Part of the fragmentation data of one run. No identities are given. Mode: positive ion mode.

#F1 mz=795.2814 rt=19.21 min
139.1094 / 47
158.0823 / 47
167.0755 / 47
275.1747 / 37
275.3226 / 41
314.1149 / 37
359.2467 / 44
387.3264 / 36
423.1818 / 41
565.2968 / 38
705.3287 / 100
706.3524 / 47
749.3436 / 67
793.5195 / 40

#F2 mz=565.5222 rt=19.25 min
103.1248 / 5
216.1471 / 6
237.1513 / 5
281.2974 / 11
282.2769 / 74
283.2763 / 19
299.3024 / 15
300.3088 / 12
309.3234 / 19
310.3095 / 100
311.3154 / 24
322.3160 / 7
327.3355 / 18
477.2126 / 5

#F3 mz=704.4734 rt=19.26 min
197.0743 / 6
215.1242 / 6
217.0506 / 11
235.0863 / 7
239.2331 / 6
299.0900 / 7
311.3088 / 7
337.2356 / 8
355.0705 / 7
393.1850 / 6
473.3389 / 6
563.5016 / 100
564.5054 / 23
565.5067 / 9

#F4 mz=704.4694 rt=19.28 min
99.0860 / 9
109.0115 / 8
153.0486 / 7
239.2273 / 6
263.1199 / 7
301.2885 / 7
355.0637 / 9
355.2552 / 6
373.0813 / 6
427.2783 / 7
563.4979 / 100
564.5098 / 22
565.5085 / 21
566.5218 / 7

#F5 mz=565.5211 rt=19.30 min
111.1128 / 7
181.0863 / 5
281.2967 / 17
282.2789 / 100
283.2829 / 14
299.3056 / 15
309.3271 / 12
310.3079 / 98
311.3129 / 25
327.3302 / 15
335.2183 / 5
362.2585 / 4
518.2576 / 5
519.2926 / 5

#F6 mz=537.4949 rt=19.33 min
123.0478 / 5
150.0584 / 4
222.1496 / 5
230.0926 / 5
254.2512 / 13
281.2947 / 18
282.2777 / 100
283.0307 / 6
283.2876 / 11
285.0501 / 9
291.1739 / 7
299.3051 / 11
461.2698 / 5
518.3971 / 5

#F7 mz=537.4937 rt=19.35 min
131.0829 / 3
151.1493 / 4
167.0522 / 6
254.2480 / 5
271.2655 / 4
281.2913 / 11
282.2778 / 100
283.2799 / 16
284.0081 / 4
285.0422 / 4
296.2928 / 4
299.3052 / 9
309.3144 / 4
535.3046 / 4

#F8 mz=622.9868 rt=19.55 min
247.9330 / 8
289.9464 / 9
291.9311 / 8
331.9539 / 10
351.9595 / 15
393.9682 / 33
413.9776 / 20
415.9700 / 14
455.9892 / 27
475.9933 / 22
477.9884 / 41
540.0051 / 100
541.0060 / 18
558.0167 / 31

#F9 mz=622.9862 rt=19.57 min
125.9904 / 7
289.9440 / 12
331.9550 / 16
351.9585 / 12
353.9522 / 9
393.9715 / 21
413.9731 / 7
415.9702 / 10
455.9868 / 17
475.9914 / 22
477.9878 / 46
540.0024 / 100
541.0123 / 14
558.0176 / 38

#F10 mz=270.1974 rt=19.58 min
135.0841 / 7
138.1393 / 7
140.1044 / 41
167.1172 / 29
168.1005 / 59
179.1175 / 9
192.0768 / 7
207.1485 / 20
208.1493 / 9
224.1603 / 7
225.1584 / 100
226.1406 / 11
226.1605 / 16
227.1482 / 7

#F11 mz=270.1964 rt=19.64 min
112.0843 / 5
126.0938 / 10
139.0698 / 5
140.1059 / 6
167.1164 / 18
168.1020 / 20
169.0854 / 12
179.1172 / 9
180.1364 / 5
183.1448 / 4
207.1489 / 8
208.1346 / 5
225.1575 / 100
226.1577 / 12

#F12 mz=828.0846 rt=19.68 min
141.0476 / 40
185.0738 / 50
213.1072 / 49
219.1691 / 41
237.1180 / 42
273.1289 / 57
292.1959 / 47
324.1182 / 38
367.2727 / 42
388.2427 / 44
397.1757 / 40
432.1962 / 40
554.0089 / 100
825.4102 / 50

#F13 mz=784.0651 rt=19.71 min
123.0427 / 100
124.0862 / 60
131.0653 / 50
185.0662 / 74
188.0666 / 47
217.0707 / 73
219.1399 / 46
227.1229 / 54
236.0852 / 50
267.0184 / 54
286.1591 / 97
367.1812 / 55
720.3348 / 50
781.4654 / 69

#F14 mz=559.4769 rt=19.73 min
151.0321 / 72
151.1096 / 51
176.0573 / 52
181.0799 / 63
203.1352 / 67
206.0913 / 53
211.0896 / 53
255.1120 / 100
310.3220 / 61
374.1008 / 57
403.2644 / 52
406.3056 / 53
470.3615 / 58
526.4466 / 91

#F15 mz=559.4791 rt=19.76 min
130.1602 / 62
134.0299 / 80
147.1313 / 72
173.0755 / 100
198.0417 / 58
289.0197 / 60
297.2307 / 69
309.1639 / 62
357.1482 / 58
443.2462 / 59
499.2321 / 67
515.3088 / 71
517.2470 / 65
557.4938 / 70

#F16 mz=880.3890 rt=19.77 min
111.0430 / 48
177.1201 / 21
177.8744 / 21
199.0657 / 23
199.0909 / 100
200.0970 / 21
214.1192 / 30
217.1024 / 46
267.1351 / 21
287.1436 / 51
301.1524 / 29
302.1673 / 21
520.3051 / 21
877.4476 / 23

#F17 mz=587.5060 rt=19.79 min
133.1152 / 71
135.0694 / 73
173.0818 / 94
187.1512 / 75
189.9567 / 79
191.1482 / 65
193.0876 / 77
283.2639 / 76
295.1448 / 99
322.3061 / 100
333.2775 / 65
357.2362 / 86
461.3688 / 79
585.4423 / 92

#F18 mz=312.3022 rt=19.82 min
121.0874 / 70
135.1216 / 95
186.1046 / 75
193.0859 / 71
200.1949 / 68
205.1958 / 66
210.0624 / 70
230.1235 / 72
233.1527 / 87
266.1420 / 96
268.1580 / 89
279.2240 / 96
310.1377 / 75
310.3315 / 100

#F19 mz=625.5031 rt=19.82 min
115.0859 / 5
269.9371 / 4
365.3144 / 3
383.3216 / 3
393.9711 / 5
413.9725 / 3
415.9725 / 3
475.9939 / 4
477.9875 / 6
540.0044 / 12
540.9981 / 4
558.0152 / 3
622.0279 / 100
623.0297 / 32

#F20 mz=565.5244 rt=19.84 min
121.1006 / 4
173.0836 / 3
179.1098 / 3
281.2919 / 15
282.2797 / 100
283.2820 / 25
299.3071 / 15
300.3132 / 4
309.3240 / 19
310.3108 / 80
311.3116 / 19
327.3414 / 16
521.2484 / 4
563.3615 / 4

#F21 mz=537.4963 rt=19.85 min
137.0596 / 3
193.0429 / 2
253.2701 / 3
254.2439 / 4
268.2681 / 3
279.1221 / 4
281.2938 / 14
282.2780 / 100
283.0285 / 5
283.2838 / 14
284.2915 / 5
285.0495 / 2
299.3018 / 14
310.3077 / 5

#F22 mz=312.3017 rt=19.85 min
97.0687 / 71
102.0912 / 67
103.0963 / 81
112.0410 / 94
121.0643 / 61
127.1143 / 60
131.0843 / 79
161.1063 / 87
192.1029 / 77
200.1871 / 92
242.1468 / 81
266.1352 / 100
268.2618 / 65
310.1839 / 65

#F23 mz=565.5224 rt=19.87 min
125.0169 / 4
225.0397 / 4
259.0548 / 4
281.2916 / 13
282.2784 / 99
283.2806 / 24
299.3027 / 12
300.3109 / 4
309.3286 / 11
310.3102 / 100
311.3152 / 19
315.0981 / 4
327.3375 / 19
349.1766 / 4

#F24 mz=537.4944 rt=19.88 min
193.0894 / 3
254.2484 / 4
281.2935 / 13
282.2792 / 100
283.0177 / 3
283.0392 / 3
283.2798 / 10
284.0356 / 3
284.2949 / 4
299.3034 / 14
300.2957 / 2
309.3188 / 2
310.3039 / 3
461.2722 / 2

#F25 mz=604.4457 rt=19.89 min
107.0425 / 43
109.0650 / 40
115.0835 / 40
123.0436 / 94
153.0892 / 42
209.1847 / 37
237.0780 / 55
241.0928 / 42
332.2228 / 40
362.2595 / 100
390.3092 / 42
557.5001 / 44
601.5497 / 65
602.4758 / 60

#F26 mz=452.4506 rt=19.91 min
119.0859 / 33
123.1212 / 42
150.1374 / 31
151.1081 / 27
187.0357 / 31
200.1985 / 42
229.0443 / 27
249.1468 / 36
255.1079 / 33
267.2138 / 29
279.1569 / 34
360.3259 / 100
390.1733 / 56
450.3311 / 36

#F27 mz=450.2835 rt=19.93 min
95.0862 / 72
206.0915 / 64
211.1274 / 66
221.1770 / 69
222.1566 / 68
237.1133 / 93
275.0856 / 91
306.1823 / 66
312.3303 / 95
394.2246 / 66
416.2984 / 70
447.3423 / 65
448.3435 / 100
450.2862 / 93

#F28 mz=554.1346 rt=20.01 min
223.0632 / 100
224.0634 / 16
225.0429 / 79
226.0414 / 19
227.0290 / 18
281.0498 / 11
285.0063 / 47
299.0639 / 78
300.0593 / 20
303.0216 / 24
355.0714 / 67
356.0702 / 29
357.0675 / 23
359.0276 / 11

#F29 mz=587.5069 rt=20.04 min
166.8993 / 39
181.0800 / 40
191.1858 / 44
197.0813 / 47
205.0715 / 58
217.0382 / 90
218.9202 / 52
251.0335 / 65
305.0686 / 42
329.2217 / 41
391.2245 / 39
411.9958 / 50
584.2682 / 55
585.5291 / 100

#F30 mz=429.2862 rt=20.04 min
136.1100 / 29
158.9641 / 53
171.0229 / 29
195.1012 / 35
225.1456 / 30
226.9461 / 37
242.1733 / 28
288.1141 / 30
293.1449 / 29
298.1637 / 100
299.1671 / 38
343.2125 / 32
382.2303 / 74
427.2951 / 100

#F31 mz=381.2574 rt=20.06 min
126.0895 / 24
149.0610 / 16
166.0867 / 15
168.1044 / 16
180.0997 / 35
225.1694 / 20
234.1115 / 82
263.1406 / 23
279.1671 / 31
291.1722 / 100
292.1707 / 27
306.2145 / 16
336.2277 / 91
337.2336 / 17

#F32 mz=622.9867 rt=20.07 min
131.0805 / 16
331.9503 / 21
351.9564 / 15
381.3048 / 10
393.9691 / 27
413.9735 / 18
415.9745 / 12
455.9928 / 34
475.9890 / 43
477.9882 / 40
540.0050 / 100
540.9991 / 11
558.0161 / 22
619.4344 / 11

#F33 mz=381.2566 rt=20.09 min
112.0777 / 9
126.0911 / 15
188.1110 / 7
225.1617 / 31
234.1112 / 70
236.1314 / 9
263.1349 / 13
264.1629 / 10
265.1511 / 13
279.1749 / 18
291.1699 / 74
322.2186 / 9
336.2281 / 100
337.2308 / 14

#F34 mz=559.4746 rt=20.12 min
148.9303 / 35
158.9661 / 43
162.0539 / 28
164.1122 / 32
165.0523 / 25
216.9249 / 100
218.9156 / 54
226.9468 / 84
251.0300 / 85
293.0168 / 28
355.1559 / 27
357.2383 / 27
399.3026 / 31
504.4369 / 27

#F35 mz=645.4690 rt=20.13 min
128.1505 / 22
170.0295 / 25
191.0328 / 39
216.9220 / 25
226.9441 / 32
251.0316 / 50
282.0224 / 23
307.1619 / 22
388.3026 / 24
403.2922 / 100
404.2957 / 31
441.3361 / 23
587.5688 / 31
643.4470 / 28

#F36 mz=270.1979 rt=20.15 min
140.1057 / 13
150.0874 / 8
151.1246 / 6
167.1153 / 26
168.1001 / 28
169.0845 / 6
170.1145 / 7
179.1176 / 12
186.0911 / 7
207.1436 / 15
225.1584 / 100
226.1428 / 36
228.1547 / 5
231.1287 / 7

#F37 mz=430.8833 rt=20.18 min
121.1041 / 3
131.9800 / 2
158.9634 / 100
160.9696 / 2
203.0573 / 3
226.9509 / 64
243.0697 / 4
373.2108 / 3
375.2697 / 3
385.0111 / 3
412.3388 / 3
428.2997 / 7
429.2759 / 5
429.3221 / 7

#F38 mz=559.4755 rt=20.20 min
150.9292 / 8
158.9616 / 100
160.9399 / 10
177.0849 / 6
193.0798 / 6
197.0766 / 8
216.9217 / 64
217.1041 / 7
218.9191 / 32
222.9817 / 6
226.9519 / 54
282.9838 / 7
296.9930 / 7
552.3622 / 6

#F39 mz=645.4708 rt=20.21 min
158.9610 / 8
176.0613 / 6
211.0923 / 8
216.9225 / 9
226.9505 / 10
251.0298 / 10
256.9523 / 5
389.2759 / 5
403.2940 / 100
404.2956 / 27
445.3847 / 6
583.5856 / 5
643.4264 / 7
643.6096 / 7

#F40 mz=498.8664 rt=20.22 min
131.0061 / 6
132.9861 / 6
158.9642 / 85
177.0520 / 6
197.0762 / 10
226.9524 / 100
227.9570 / 14
228.9540 / 12
301.1385 / 7
307.1265 / 6
383.2041 / 7
433.2570 / 9
451.2659 / 20
496.5073 / 8

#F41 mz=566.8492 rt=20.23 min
158.9629 / 55
190.9203 / 3
226.9189 / 8
226.9500 / 100
281.2899 / 17
282.2775 / 44
283.2788 / 16
284.2849 / 7
299.3044 / 5
300.3097 / 5
309.3312 / 4
310.3079 / 34
311.3134 / 12
327.3167 / 5

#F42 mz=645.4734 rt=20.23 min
98.9055 / 6
158.9677 / 11
180.9875 / 6
197.0749 / 7
216.9158 / 6
245.0983 / 6
249.0224 / 5
251.0105 / 9
340.9501 / 6
403.2957 / 100
404.2937 / 16
404.3349 / 6
603.3916 / 6
643.6139 / 5

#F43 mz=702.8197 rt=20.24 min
158.9631 / 27
189.0461 / 2
216.9297 / 3
226.9503 / 100
227.9476 / 3
251.0251 / 5
294.9407 / 7
355.0653 / 3
362.9239 / 14
430.9138 / 6
563.4869 / 3
645.5298 / 4
646.5120 / 3
699.9860 / 2

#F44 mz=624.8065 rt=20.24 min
131.0815 / 14
158.9643 / 7
216.9217 / 13
218.9213 / 7
226.9512 / 26
381.3113 / 5
382.3102 / 4
475.9949 / 5
477.9844 / 4
540.0054 / 19
541.0065 / 3
558.0056 / 6
622.0270 / 100
623.0266 / 19

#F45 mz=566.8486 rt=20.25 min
158.9620 / 69
170.1362 / 4
183.1070 / 5
226.9507 / 100
227.9515 / 3
281.2896 / 6
282.2806 / 66
283.2752 / 14
299.3005 / 8
309.3198 / 7
310.3109 / 40
311.3148 / 16
327.3360 / 9
457.2739 / 5

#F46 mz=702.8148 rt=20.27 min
131.0087 / 3
158.9641 / 22
197.0789 / 2
216.9217 / 2
226.9503 / 100
227.9526 / 5
228.9530 / 2
294.9387 / 5
362.9237 / 17
430.9160 / 6
459.3090 / 2
645.5096 / 5
645.5537 / 2
699.4910 / 3

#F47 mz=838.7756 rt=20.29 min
158.9665 / 8
216.9232 / 3
226.9512 / 100
227.9517 / 5
228.9501 / 3
294.9382 / 6
362.9269 / 34
363.9285 / 3
430.9163 / 33
498.8979 / 6
520.8286 / 4
566.8917 / 7
634.8629 / 3
645.5330 / 5

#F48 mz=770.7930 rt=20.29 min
157.0601 / 2
158.9644 / 13
226.9501 / 100
227.9524 / 5
228.9544 / 3
251.0344 / 2
294.9359 / 5
312.0385 / 2
362.9271 / 17
430.9189 / 4
431.9235 / 3
645.5103 / 5
703.5206 / 3
750.7059 / 2

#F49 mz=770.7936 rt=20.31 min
158.9600 / 15
197.9727 / 4
216.9242 / 4
226.9487 / 100
227.9557 / 4
234.8910 / 7
294.9436 / 9
362.9210 / 21
403.2604 / 4
430.9136 / 11
556.8636 / 4
573.5162 / 4
645.5132 / 7
767.4761 / 5

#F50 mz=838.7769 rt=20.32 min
158.9652 / 16
218.9144 / 6
226.9503 / 100
227.9548 / 5
242.9269 / 5
251.2018 / 5
294.9349 / 5
362.9228 / 32
363.9333 / 6
377.2517 / 5
430.9146 / 34
431.9106 / 7
498.8965 / 13
513.2098 / 5

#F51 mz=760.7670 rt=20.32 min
158.9610 / 17
216.9226 / 42
218.9208 / 17
226.9512 / 100
251.1373 / 4
284.9081 / 5
290.8561 / 4
339.1737 / 5
352.8997 / 24
354.8918 / 15
420.8839 / 14
430.9138 / 8
559.5032 / 5
757.5182 / 6

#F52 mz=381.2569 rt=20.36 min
126.0909 / 19
180.1016 / 8
206.1189 / 13
225.1603 / 9
234.1128 / 49
235.1072 / 9
236.1273 / 11
263.1414 / 12
279.1674 / 33
291.1706 / 70
292.1735 / 22
308.1943 / 10
336.2273 / 100
337.2286 / 20

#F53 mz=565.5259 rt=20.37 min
158.9634 / 15
216.9284 / 6
226.9513 / 23
251.0248 / 6
253.1030 / 6
281.2958 / 17
282.2799 / 100
283.2815 / 25
299.3032 / 17
309.3230 / 19
310.3112 / 68
311.3141 / 30
327.3345 / 21
563.3277 / 6

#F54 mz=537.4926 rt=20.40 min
121.0616 / 4
140.0681 / 6
164.9967 / 3
175.0344 / 6
254.2478 / 3
281.2976 / 14
282.2762 / 100
283.2799 / 27
284.2958 / 3
299.3038 / 25
300.3109 / 7
310.3105 / 10
323.1533 / 3
377.2772 / 3

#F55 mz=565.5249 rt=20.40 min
158.9623 / 11
226.9515 / 10
251.1292 / 7
281.2957 / 23
282.2802 / 100
283.2833 / 31
299.3078 / 23
300.3072 / 8
309.3263 / 25
310.3075 / 98
311.3163 / 28
327.3323 / 18
350.1621 / 5
563.3198 / 8

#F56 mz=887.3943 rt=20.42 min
103.1246 / 37
111.0419 / 85
199.0914 / 37
211.0938 / 41
213.1095 / 89
213.1393 / 34
214.1159 / 54
272.0284 / 34
287.1430 / 100
301.1684 / 94
315.1786 / 42
389.2454 / 31
471.2995 / 30
617.3367 / 30

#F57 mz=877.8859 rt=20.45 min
103.1225 / 27
111.0450 / 84
199.0930 / 88
200.0991 / 26
213.1087 / 66
217.1059 / 100
273.1318 / 43
287.1446 / 42
301.1593 / 72
646.3347 / 25
734.3607 / 28
771.4191 / 24
789.3885 / 38
826.4063 / 36

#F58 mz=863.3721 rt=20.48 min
111.0451 / 41
127.0383 / 29
129.0545 / 32
185.0779 / 23
199.0944 / 57
217.1055 / 100
639.3192 / 31
720.3561 / 43
720.8670 / 49
727.3815 / 27
727.8698 / 36
771.4268 / 34
819.3928 / 26
842.9204 / 27

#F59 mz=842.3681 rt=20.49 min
129.0524 / 39
199.0961 / 30
217.1075 / 100
231.1185 / 34
609.3467 / 35
611.3097 / 34
653.3527 / 28
692.3478 / 50
692.8459 / 32
734.3704 / 36
735.3713 / 33
747.3584 / 37
782.3907 / 28
791.3827 / 33

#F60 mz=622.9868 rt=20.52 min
287.9415 / 7
289.9449 / 10
331.9531 / 14
353.9561 / 8
393.9681 / 23
413.9735 / 19
415.9706 / 17
455.9874 / 20
457.9836 / 7
475.9936 / 36
477.9877 / 40
540.0068 / 100
541.0025 / 12
558.0182 / 27

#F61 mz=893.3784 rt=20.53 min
111.0431 / 51
129.0541 / 23
199.0992 / 55
213.1121 / 62
217.1067 / 59
287.1461 / 24
301.1634 / 99
315.1792 / 16
660.3345 / 16
741.3833 / 20
789.3920 / 19
791.3995 / 16
890.9455 / 26
891.4578 / 100

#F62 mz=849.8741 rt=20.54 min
111.0438 / 73
129.0516 / 38
199.0956 / 49
200.0998 / 40
213.1116 / 43
217.1097 / 100
287.1481 / 45
345.3460 / 38
503.7709 / 37
584.3024 / 52
674.7765 / 33
699.8535 / 34
708.8576 / 32
798.9162 / 40

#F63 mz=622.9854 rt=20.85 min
289.9427 / 8
291.9377 / 5
331.9510 / 14
351.9583 / 5
373.9625 / 6
393.9708 / 19
413.9760 / 15
415.9739 / 10
455.9852 / 18
475.9938 / 21
477.9879 / 30
540.0049 / 100
541.0068 / 14
558.0165 / 30

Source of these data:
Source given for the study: Colostethus panamansis
Mass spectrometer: maXis
Run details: extract: ethyl acetate; setting: dorsal skin; medium: R2A broth
Study: 3D molecular cartography of the Panamanian rocket frog Colostethus panamansis (Dendrobatidae)
MassIVE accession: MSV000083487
